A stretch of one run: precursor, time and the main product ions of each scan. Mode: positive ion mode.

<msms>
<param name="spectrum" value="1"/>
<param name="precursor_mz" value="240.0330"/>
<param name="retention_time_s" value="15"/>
<m_z>233.954 224.017 218.949 218.023 216.955 214.978 212.034 204.896 199.898 199.083 197.933 194.026 193.966 191.968 188.966 183.971 182.968 181.998 177.958 166.028 165.992 138.975 138.031 111.022 108.963 107.063 93.999 84.916</m_z>
<int>36.9 39.4 39.4 42.6 37.7 44.3 63.9 53.3 40.2 41.0 38.5 100.0 36.9 42.6 48.4 45.1 77.1 45.1 39.4 36.1 34.4 34.4 44.3 35.3 33.6 54.1 41.8 50.0</int>
</msms>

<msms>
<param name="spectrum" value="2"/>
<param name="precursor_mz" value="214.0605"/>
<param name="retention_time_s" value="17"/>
<m_z>214.060 196.054 195.873 185.026 177.004 175.029 175.000 171.035 160.019 158.999 156.081 155.076 155.049 152.981 143.044 143.001 141.973 137.020 134.964 125.984 116.071</m_z>
<int>100.0 25.9 4.6 10.8 17.3 16.7 14.8 16.4 14.5 9.6 11.1 10.8 14.5 12.0 6.2 6.8 7.4 13.3 14.2 18.5 14.8</int>
</msms>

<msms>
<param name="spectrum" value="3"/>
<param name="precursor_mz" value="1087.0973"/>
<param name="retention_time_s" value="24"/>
<m_z>1048.446 1027.736 972.788 923.011 922.255 922.013 921.771 858.768 816.871 795.137 790.945 789.993 789.949 777.514 764.396 698.939 673.350 627.187 587.362 565.953 548.861 383.216 294.105 204.050 166.087 134.096 115.953 95.059</m_z>
<int>19.9 24.4 18.8 23.9 20.5 100.0 27.3 17.0 23.9 24.4 20.5 50.6 19.3 23.9 20.5 18.2 21.6 21.0 29.5 17.0 18.2 19.9 27.8 16.5 24.4 22.7 22.2 21.0</int>
</msms>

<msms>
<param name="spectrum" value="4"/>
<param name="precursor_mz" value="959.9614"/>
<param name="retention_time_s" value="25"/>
<m_z>959.959 956.729 881.906 836.140 801.125 739.134 703.915 684.957 659.544 654.944 623.907 615.925 604.085 546.146 536.285 518.852 501.524 470.061 461.057 440.916 429.400 350.027 333.186 326.784 310.954 298.975</m_z>
<int>100.0 62.3 40.8 31.6 20.4 26.5 44.9 23.5 5.1 33.7 13.3 20.4 24.5 31.6 37.7 31.6 5.1 29.6 24.5 28.6 41.8 35.7 38.8 38.8 39.8 42.8</int>
</msms>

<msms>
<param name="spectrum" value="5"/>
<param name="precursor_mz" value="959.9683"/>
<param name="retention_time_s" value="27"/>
<m_z>928.422 925.750 835.127 825.979 807.711 789.892 759.035 713.955 713.482 706.731 699.944 688.523 684.727 684.607 650.058 649.972 645.945 636.230 613.778 594.070 498.488 466.740 357.912 338.020 328.971 223.993 211.953</m_z>
<int>54.2 45.8 62.5 66.7 66.7 54.2 50.0 85.4 45.8 60.4 52.1 95.8 16.7 60.4 14.6 68.8 85.4 41.7 68.8 100.0 54.2 89.6 91.7 37.5 75.0 18.8 75.0</int>
</msms>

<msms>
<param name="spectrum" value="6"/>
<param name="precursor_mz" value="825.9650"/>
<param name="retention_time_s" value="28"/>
<m_z>825.964 824.036 800.780 776.021 719.085 667.018 655.453 633.011 627.815 617.931 534.116 489.083 411.935 389.014 349.011 262.889 240.050 180.893 156.887 132.105</m_z>
<int>100.0 16.5 22.8 34.8 27.2 28.5 32.3 20.9 17.7 22.8 17.1 18.4 21.5 17.7 30.4 23.4 27.2 25.3 3.8 35.4</int>
</msms>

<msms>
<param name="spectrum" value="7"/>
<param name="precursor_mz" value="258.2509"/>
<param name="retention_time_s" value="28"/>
<m_z>256.141 243.133 242.152 241.069 241.026 239.145 238.225 237.823 231.131 223.051 221.104 217.045 215.144 215.047 205.091 199.094 189.119 188.982 172.942 171.110 163.082 160.054 159.036 115.873 113.065</m_z>
<int>64.9 79.2 100.0 46.7 42.8 54.5 45.4 20.8 89.6 59.7 63.6 37.7 49.3 23.4 16.9 57.1 64.9 37.7 57.1 59.7 54.5 46.7 54.5 49.3 35.0</int>
</msms>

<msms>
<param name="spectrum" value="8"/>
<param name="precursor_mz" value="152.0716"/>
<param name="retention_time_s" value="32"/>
<m_z>152.070 150.042 132.992 116.990 110.061 110.016 102.054</m_z>
<int>100.0 44.3 30.3 19.7 34.4 41.8 27.1</int>
</msms>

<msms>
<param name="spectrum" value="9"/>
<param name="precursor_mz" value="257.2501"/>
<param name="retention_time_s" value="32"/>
<m_z>257.249 255.244 255.158 255.053 246.191 243.131 242.147 239.231 239.148 239.049 238.222 237.219 227.071 219.754 212.996 196.977 196.003 187.028 182.960 168.023 143.966 143.015 142.984 142.048 106.054</m_z>
<int>88.3 34.0 21.3 22.3 45.8 41.5 46.8 36.2 100.0 40.4 42.6 41.5 37.2 22.3 43.6 54.2 54.2 45.8 28.7 52.1 42.6 51.1 40.4 46.8 47.9</int>
</msms>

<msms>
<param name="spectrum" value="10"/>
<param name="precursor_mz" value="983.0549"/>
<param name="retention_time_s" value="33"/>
<m_z>923.046 922.671 922.023 871.975 855.953 825.122 818.755 784.766 773.872 744.499 706.033 677.959 580.671 556.017 521.225 430.931 339.962 325.838 312.155 251.152 244.001 111.034</m_z>
<int>22.2 27.1 100.0 21.5 5.6 22.9 25.7 18.1 18.1 11.1 20.1 22.9 25.7 14.6 22.9 25.7 25.0 4.2 23.6 17.4 32.6 34.0</int>
</msms>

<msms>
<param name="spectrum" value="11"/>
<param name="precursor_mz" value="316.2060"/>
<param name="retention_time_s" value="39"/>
<m_z>316.203 286.278 284.026 282.175 281.690 253.143 244.959 243.134 229.013 228.970 201.090 147.000</m_z>
<int>71.9 79.0 42.1 73.7 50.9 49.1 64.9 47.4 100.0 71.9 52.6 64.9</int>
</msms>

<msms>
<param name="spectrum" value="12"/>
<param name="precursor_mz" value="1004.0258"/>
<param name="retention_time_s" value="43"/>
<m_z>946.018 944.992 944.054 943.977 832.490 823.482 790.363 666.756 660.691 638.950 628.574 427.127 188.069</m_z>
<int>36.8 32.6 30.5 100.0 38.9 41.1 38.9 16.8 31.6 48.4 15.8 6.3 65.3</int>
</msms>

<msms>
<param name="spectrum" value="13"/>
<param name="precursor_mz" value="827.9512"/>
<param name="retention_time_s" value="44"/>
<m_z>825.995 825.949 807.926 755.328 751.003 736.966 708.934 692.394 685.499 572.696 560.842 534.765 501.034 498.969 385.139 328.145 294.826</m_z>
<int>100.0 69.1 48.9 41.5 17.0 33.0 46.8 26.6 5.3 46.8 34.0 39.4 36.2 43.6 5.3 17.0 23.4</int>
</msms>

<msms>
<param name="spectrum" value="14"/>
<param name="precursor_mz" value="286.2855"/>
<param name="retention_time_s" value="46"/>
<m_z>284.268 284.218 266.981 252.191 247.113 239.013 229.163 226.954 226.074 188.171 162.818 151.009 103.071</m_z>
<int>47.7 66.1 46.1 63.1 38.5 76.9 41.5 56.9 60.0 100.0 72.3 81.5 52.3</int>
</msms>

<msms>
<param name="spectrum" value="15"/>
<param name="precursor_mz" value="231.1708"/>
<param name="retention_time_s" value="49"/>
<m_z>231.170 229.155 229.122 208.960 190.963 189.963 184.833 184.122 183.112 166.028 161.060 159.953 144.978 128.950 118.084</m_z>
<int>27.1 100.0 31.3 7.6 79.6 49.1 37.3 43.2 43.2 31.3 52.5 40.7 23.7 25.4 11.9</int>
</msms>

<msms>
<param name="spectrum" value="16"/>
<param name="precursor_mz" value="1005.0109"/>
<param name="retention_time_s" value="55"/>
<m_z>944.982 944.721 944.256 943.991 921.953 889.432 886.942 871.899 852.981 850.159 822.780 799.931 784.109 723.800 692.813 682.854 653.046 615.624 608.205 536.004 457.457 413.156 396.988 391.444 350.147 290.065 242.031 116.069</m_z>
<int>28.6 19.8 15.4 100.0 14.3 19.2 13.7 23.1 13.7 17.6 26.9 15.9 17.6 10.4 26.9 16.5 22.0 16.5 17.6 15.4 18.7 14.8 26.9 29.1 14.3 26.9 13.2 22.5</int>
</msms>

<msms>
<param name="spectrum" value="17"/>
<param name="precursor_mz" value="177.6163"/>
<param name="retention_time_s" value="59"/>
<m_z>172.801 162.064 159.076 158.124 158.000 144.105 143.964 143.103 142.839 138.117 133.052 131.001 129.115 117.933 113.939 106.987 94.940</m_z>
<int>17.5 21.2 27.0 30.2 19.0 21.7 25.9 100.0 20.6 26.5 20.6 25.4 37.6 17.5 18.5 10.1 18.5</int>
</msms>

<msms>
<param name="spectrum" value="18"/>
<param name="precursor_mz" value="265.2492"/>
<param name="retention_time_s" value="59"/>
<m_z>265.247 263.138 249.298 249.141 219.076 219.020 218.055 205.093 205.029 195.961 193.908 188.064 183.100 181.081 177.099 175.005 157.022 146.063 144.997 144.947 138.173 127.144 120.075 105.122 100.995</m_z>
<int>39.6 28.6 51.7 42.8 20.9 43.9 48.3 100.0 47.2 33.0 5.5 36.3 35.2 35.2 48.3 42.8 33.0 38.5 34.1 23.1 37.4 48.3 58.3 42.8 38.5</int>
</msms>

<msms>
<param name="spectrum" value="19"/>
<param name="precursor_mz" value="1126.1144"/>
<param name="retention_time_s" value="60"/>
<m_z>1066.000 1058.891 1029.982 987.460 963.919 961.561 959.951 944.910 922.067 922.015 888.044 865.347 793.078 790.972 789.887 765.932 750.855 484.749 400.162 383.130 287.120 251.061 207.105 205.096 204.038 188.069 159.089 146.057</m_z>
<int>28.6 34.1 35.7 20.6 22.2 20.6 19.0 25.4 27.8 28.6 30.2 53.2 27.8 18.2 35.7 33.3 22.2 23.0 28.6 27.8 22.2 31.0 31.0 77.0 31.7 100.0 31.7 42.1</int>
</msms>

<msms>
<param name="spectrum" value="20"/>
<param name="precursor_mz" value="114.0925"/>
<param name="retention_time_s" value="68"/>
<m_z>114.092 114.051 113.962 113.065</m_z>
<int>100.0 18.2 19.1 13.1</int>
</msms>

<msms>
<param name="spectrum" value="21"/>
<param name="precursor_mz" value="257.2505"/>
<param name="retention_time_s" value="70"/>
<m_z>257.249 241.876 239.089 238.238 227.930 223.109 219.135 209.867 200.985 200.092 199.167 197.111 174.976 160.014 153.126 139.075 136.964 79.901</m_z>
<int>100.0 31.9 27.7 35.3 23.5 16.8 48.7 49.6 34.4 40.3 38.6 36.1 41.2 42.0 25.2 37.8 31.9 38.6</int>
</msms>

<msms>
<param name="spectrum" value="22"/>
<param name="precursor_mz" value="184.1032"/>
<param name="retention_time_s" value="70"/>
<m_z>182.191 180.794 170.057 165.129 164.044 159.967 159.033 155.071 143.959 142.100 141.958 140.997 140.025 139.966 130.980 128.986 127.076 121.085 90.038 80.927</m_z>
<int>38.1 78.9 71.0 57.9 68.4 59.2 64.5 67.1 32.9 26.3 100.0 63.1 63.1 64.5 55.3 18.4 63.1 71.0 44.7 46.1</int>
</msms>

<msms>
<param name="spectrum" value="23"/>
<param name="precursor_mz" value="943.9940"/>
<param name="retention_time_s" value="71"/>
<m_z>943.985 906.835 905.020 855.062 831.055 784.092 751.013 744.586 743.663 743.571 743.028 737.797 724.479 648.415 645.156 601.167 560.922 540.865 528.103 498.544 300.843 249.058 138.946</m_z>
<int>100.0 18.2 11.8 20.0 19.4 8.2 25.9 7.1 6.5 5.3 10.6 10.0 19.4 17.1 16.5 5.3 3.5 20.6 32.3 2.9 18.2 21.8 3.5</int>
</msms>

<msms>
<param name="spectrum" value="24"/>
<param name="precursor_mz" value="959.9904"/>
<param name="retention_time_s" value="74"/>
<m_z>957.991 946.391 945.203 901.306 813.030 810.230 785.793 777.969 453.066 401.856 354.997 352.982</m_z>
<int>53.3 28.9 57.8 28.9 100.0 42.2 73.3 66.7 88.9 68.9 11.1 100.0</int>
</msms>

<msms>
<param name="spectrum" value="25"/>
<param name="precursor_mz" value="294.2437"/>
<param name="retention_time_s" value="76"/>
<m_z>277.978 277.123 255.059 248.928 237.964 235.045 208.003 200.010 183.103 179.049 177.001 163.125 162.140 160.162 160.133 93.071</m_z>
<int>11.8 8.2 12.4 12.7 7.3 10.6 16.7 13.0 17.0 9.1 7.6 5.8 15.1 16.4 100.0 11.5</int>
</msms>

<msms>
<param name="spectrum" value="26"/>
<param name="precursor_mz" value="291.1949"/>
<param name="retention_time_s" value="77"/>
<m_z>289.120 273.221 271.198 268.009 251.064 248.940 229.115 203.028 190.026 161.133 160.136 142.129 128.896 106.901 86.888</m_z>
<int>14.4 17.1 25.1 11.2 13.4 4.8 5.9 18.2 15.0 20.3 100.0 15.0 21.4 23.0 22.5</int>
</msms>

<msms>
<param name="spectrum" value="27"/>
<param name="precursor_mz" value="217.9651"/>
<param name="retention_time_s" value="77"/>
<m_z>202.127 201.079 198.956 183.106 162.968 158.084 155.041 114.092 110.978</m_z>
<int>100.0 64.8 75.9 55.6 46.3 92.6 85.2 81.5 87.0</int>
</msms>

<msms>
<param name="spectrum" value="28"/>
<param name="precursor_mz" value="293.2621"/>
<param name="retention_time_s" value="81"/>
<m_z>291.195 273.224 263.771 208.980 189.020 180.893 177.969 172.111 165.050 161.133 160.132 159.076 155.899 148.898 142.129 140.049 136.078 111.959</m_z>
<int>8.9 26.2 14.7 12.5 13.7 14.4 12.5 10.9 17.2 13.7 100.0 14.7 13.7 5.4 15.0 16.0 13.4 16.3</int>
</msms>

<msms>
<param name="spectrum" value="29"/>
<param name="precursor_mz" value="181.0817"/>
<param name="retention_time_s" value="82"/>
<m_z>181.078 159.968 141.955 140.060 136.076 124.048</m_z>
<int>100.0 42.3 78.9 76.1 97.2 90.1</int>
</msms>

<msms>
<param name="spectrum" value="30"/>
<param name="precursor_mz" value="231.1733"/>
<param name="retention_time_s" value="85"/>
<m_z>231.173 229.245 229.156 229.128 229.004 211.103 207.960 200.988 193.122 191.971 189.135 186.012 183.111 170.008 162.156 161.981 158.961 152.868 152.809 146.935 144.958 143.997 132.101 128.948 118.086 116.073</m_z>
<int>100.0 11.7 21.0 17.4 3.0 13.5 18.9 6.3 13.5 15.3 15.0 6.6 27.9 15.6 9.3 12.6 9.3 6.0 9.3 14.4 19.5 15.0 8.1 14.7 9.9 25.8</int>
</msms>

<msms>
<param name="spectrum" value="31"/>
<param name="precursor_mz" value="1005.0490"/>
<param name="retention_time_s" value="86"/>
<m_z>977.816 957.000 948.983 948.456 945.992 945.033 944.985 944.409 943.991 943.449 943.388 927.048 926.030 917.469 911.793 883.970 862.833 848.779 848.727 844.488 840.572 830.413 576.292 512.935 506.143 307.081 153.006</m_z>
<int>9.9 12.0 8.9 5.2 10.5 5.9 11.7 6.8 100.0 7.1 11.1 9.3 7.7 10.2 17.3 10.8 6.8 4.9 8.6 6.2 14.2 7.4 18.2 4.3 4.3 17.0 9.9</int>
</msms>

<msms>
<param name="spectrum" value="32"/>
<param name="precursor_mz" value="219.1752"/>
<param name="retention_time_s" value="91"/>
<m_z>217.100 216.035 208.968 184.114 159.071 157.966 136.971 97.932</m_z>
<int>100.0 37.8 42.2 38.9 45.6 57.8 43.3 27.8</int>
</msms>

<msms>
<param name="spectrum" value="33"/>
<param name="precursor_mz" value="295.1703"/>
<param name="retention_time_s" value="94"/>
<m_z>293.244 253.140 237.232 237.088 232.092 226.918 197.133 191.103 190.133 177.001 161.135 160.180 160.134 146.931 143.122 142.138 95.105</m_z>
<int>40.7 5.6 20.9 26.6 20.9 29.4 19.2 26.6 25.4 23.7 28.2 10.7 100.0 16.9 11.3 31.1 12.4</int>
</msms>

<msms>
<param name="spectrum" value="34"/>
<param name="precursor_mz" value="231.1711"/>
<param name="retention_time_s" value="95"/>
<m_z>231.170 229.227 229.158 229.148 229.142 208.046 194.122 190.968 187.176 185.120 183.128 179.102 174.948 167.068 161.956 157.025 132.098 130.085 128.948 77.040</m_z>
<int>100.0 7.5 11.1 9.5 12.1 12.8 14.6 5.5 8.3 12.3 10.3 6.8 8.0 10.3 7.8 8.5 22.9 3.5 11.3 2.5</int>
</msms>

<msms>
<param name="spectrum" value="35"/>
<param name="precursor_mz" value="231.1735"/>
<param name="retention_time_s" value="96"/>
<m_z>229.157 229.127 229.025 219.120 213.164 211.130 203.175 203.093 197.122 194.968 190.959 185.163 182.995 158.998 158.953 156.860 153.018 147.083 146.047 144.952 143.108 140.011 133.965 133.112 132.104 117.959 100.967 77.878</m_z>
<int>15.9 36.2 29.7 23.9 16.7 26.8 27.5 36.9 26.8 12.3 34.1 68.1 37.7 16.7 24.6 20.3 26.1 36.2 27.5 23.2 37.7 43.5 27.5 49.3 100.0 32.6 38.4 30.4</int>
</msms>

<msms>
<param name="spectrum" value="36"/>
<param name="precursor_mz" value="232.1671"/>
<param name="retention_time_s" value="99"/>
<m_z>232.167 213.114 193.125 192.978 191.973 190.959 189.070 156.016 154.912 153.035 144.957 132.096 130.944 122.147</m_z>
<int>74.1 51.7 22.4 72.4 100.0 93.1 60.4 29.3 69.0 74.1 69.0 72.4 62.1 60.4</int>
</msms>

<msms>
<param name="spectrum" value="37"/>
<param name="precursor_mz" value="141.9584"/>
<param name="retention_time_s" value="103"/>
<m_z>139.983 125.097 121.971 113.964 113.099 103.025 102.025 97.064</m_z>
<int>56.2 81.2 82.8 70.3 59.4 100.0 48.4 62.5</int>
</msms>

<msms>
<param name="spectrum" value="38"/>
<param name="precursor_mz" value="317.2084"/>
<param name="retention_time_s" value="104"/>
<m_z>317.207 315.670 315.220 298.896 291.157 284.063 281.243 280.076 277.209 275.020 245.037 240.930 217.133 206.187 196.957 192.056 149.061 140.103</m_z>
<int>67.2 78.1 100.0 65.6 64.1 85.9 64.1 59.4 43.8 62.5 9.4 68.8 68.8 53.2 67.2 65.6 54.7 67.2</int>
</msms>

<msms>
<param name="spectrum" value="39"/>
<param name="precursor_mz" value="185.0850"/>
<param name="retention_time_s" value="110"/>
<m_z>183.105 183.068 168.972 167.029 166.092 165.093 150.100 141.957 141.056 128.972 125.072 122.104 112.959 109.062 95.975</m_z>
<int>87.3 43.6 36.2 39.4 38.3 38.3 45.8 100.0 47.9 12.8 55.3 30.9 50.0 41.5 56.4</int>
</msms>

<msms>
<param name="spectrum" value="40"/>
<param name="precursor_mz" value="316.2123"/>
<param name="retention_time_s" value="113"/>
<m_z>316.212 297.230 294.946 285.080 273.073 227.092 224.056 223.091 216.121 205.194 196.971 187.105 171.110 170.052 138.017 113.105 108.089</m_z>
<int>100.0 44.6 17.8 33.7 36.6 44.6 35.6 46.5 59.4 6.9 43.6 47.5 43.6 37.6 61.4 45.6 15.8</int>
</msms>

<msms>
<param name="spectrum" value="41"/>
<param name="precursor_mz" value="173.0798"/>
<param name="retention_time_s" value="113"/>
<m_z>173.081 171.094 156.987 155.051 152.966 128.986 127.930 110.013</m_z>
<int>100.0 34.2 19.3 41.2 12.3 19.3 41.2 50.0</int>
</msms>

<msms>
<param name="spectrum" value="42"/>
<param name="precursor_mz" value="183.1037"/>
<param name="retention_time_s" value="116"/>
<m_z>181.118 181.081 181.044 170.902 167.076 165.088 164.067 159.969 155.076 149.134 143.952 142.955 141.957 137.095 125.063 111.989 97.974 97.062 95.082</m_z>
<int>16.5 23.9 44.0 41.3 33.0 100.0 31.2 33.0 44.9 46.8 38.5 79.8 42.2 36.7 33.9 36.7 35.8 26.6 24.8</int>
</msms>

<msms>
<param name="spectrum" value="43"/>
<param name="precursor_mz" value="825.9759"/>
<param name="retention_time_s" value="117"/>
<m_z>825.966 805.965 800.534 740.033 736.199 723.024 722.976 659.971 636.603 621.142 611.961 591.144 577.842 573.015 502.166 458.949 396.841 383.099 369.140 319.996</m_z>
<int>100.0 22.9 25.7 41.9 27.6 21.9 37.1 29.5 44.8 28.6 32.4 27.6 48.6 26.7 33.3 26.7 43.8 49.5 4.8 5.7</int>
</msms>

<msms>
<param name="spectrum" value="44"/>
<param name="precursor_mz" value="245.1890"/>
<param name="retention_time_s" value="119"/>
<m_z>245.191 243.187 243.119 217.136 209.150 205.077 200.041 199.175 198.956 198.054 188.102 187.091 183.098 146.955 144.105 140.844 138.099 125.059 124.084</m_z>
<int>43.3 80.0 68.3 88.3 86.7 56.7 100.0 71.7 25.0 91.7 68.3 20.0 73.3 45.0 58.3 75.0 63.3 60.0 51.7</int>
</msms>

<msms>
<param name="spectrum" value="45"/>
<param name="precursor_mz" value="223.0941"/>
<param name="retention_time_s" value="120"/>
<m_z>223.094 221.069 207.068 207.031 205.026 203.025 196.045 183.038 175.058 163.107 162.125 144.021</m_z>
<int>100.0 15.5 15.8 11.6 11.2 13.2 18.2 17.2 6.9 11.6 14.2 14.9</int>
</msms>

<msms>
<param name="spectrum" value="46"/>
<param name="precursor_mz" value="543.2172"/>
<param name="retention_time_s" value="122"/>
<m_z>514.270 459.038 438.708 395.122 367.232 353.281 343.111 341.906 339.955 333.990 319.134 307.922 292.092 286.285 272.110 266.097 260.199 257.238 240.979 239.120 229.935 229.085 225.096 223.136 223.096 217.905 174.206 120.084</m_z>
<int>30.9 60.6 27.7 50.0 5.3 48.9 23.4 24.5 38.3 35.1 31.9 37.2 36.2 47.9 55.3 33.0 38.3 43.6 31.9 54.2 25.5 50.0 39.4 45.8 100.0 29.8 14.9 37.2</int>
</msms>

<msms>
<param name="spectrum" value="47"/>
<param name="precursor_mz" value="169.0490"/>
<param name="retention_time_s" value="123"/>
<m_z>169.052 167.067 154.022 153.087 151.100 151.035 142.979 141.055 120.082 103.055 80.086</m_z>
<int>100.0 27.2 22.5 24.9 27.2 29.6 23.1 23.1 24.9 22.5 24.9</int>
</msms>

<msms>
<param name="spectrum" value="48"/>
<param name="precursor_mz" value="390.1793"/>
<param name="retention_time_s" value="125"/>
<m_z>387.164 384.194 360.001 357.175 345.071 342.241 323.075 302.069 280.159 257.276 255.152 245.143 243.134 199.108 199.007 179.030 167.034 166.051 164.899 157.019 149.029 120.088 107.088</m_z>
<int>37.0 32.6 40.2 47.8 45.7 35.9 59.8 54.3 34.8 48.9 54.3 10.9 32.6 42.4 34.8 43.5 45.7 6.5 43.5 26.1 100.0 58.7 47.8</int>
</msms>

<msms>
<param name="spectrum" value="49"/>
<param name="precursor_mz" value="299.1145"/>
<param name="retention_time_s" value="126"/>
<m_z>297.130 283.222 283.168 280.119 268.076 264.094 259.059 258.253 253.251 245.979 244.057 243.100 233.114 229.154 212.139 201.138 197.077 196.126 195.160 193.140 185.090 177.126 161.131 143.077 137.078 129.029 123.110 98.977</m_z>
<int>70.8 67.7 66.1 76.9 63.0 67.7 63.0 58.4 72.3 76.9 70.8 52.3 75.3 58.4 66.1 64.6 63.0 100.0 56.9 78.4 76.9 78.4 56.9 86.2 81.5 52.3 52.3 60.0</int>
</msms>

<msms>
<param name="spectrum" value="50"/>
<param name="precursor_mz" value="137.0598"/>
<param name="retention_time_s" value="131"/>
<m_z>137.061 122.033 121.989 121.063 121.039 115.110 110.075</m_z>
<int>100.0 27.7 28.6 30.2 35.3 37.8 28.6</int>
</msms>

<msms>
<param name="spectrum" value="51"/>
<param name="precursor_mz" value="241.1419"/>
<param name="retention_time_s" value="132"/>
<m_z>241.141 239.130 225.108 224.980 224.204 221.042 206.262 204.055 185.082 181.156 181.081 180.917 161.148 158.091 151.075 136.078 128.063</m_z>
<int>100.0 39.2 50.5 40.2 48.5 52.6 27.8 57.7 41.2 32.0 43.3 54.6 35.1 22.7 42.3 51.6 32.0</int>
</msms>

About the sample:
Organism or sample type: Homo sapiens
Instrument: maXis
Preparation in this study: Moist swabs (50% ethanol), extracted in ethanol-water (1:1); reverse-phase C18 LC, ESI positive, Bruker maXis Impact MS/MS.
Extract: ethanol-water (1:1)
Clinical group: healthy
Method: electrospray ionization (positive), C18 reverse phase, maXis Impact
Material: skin swab
Dataset: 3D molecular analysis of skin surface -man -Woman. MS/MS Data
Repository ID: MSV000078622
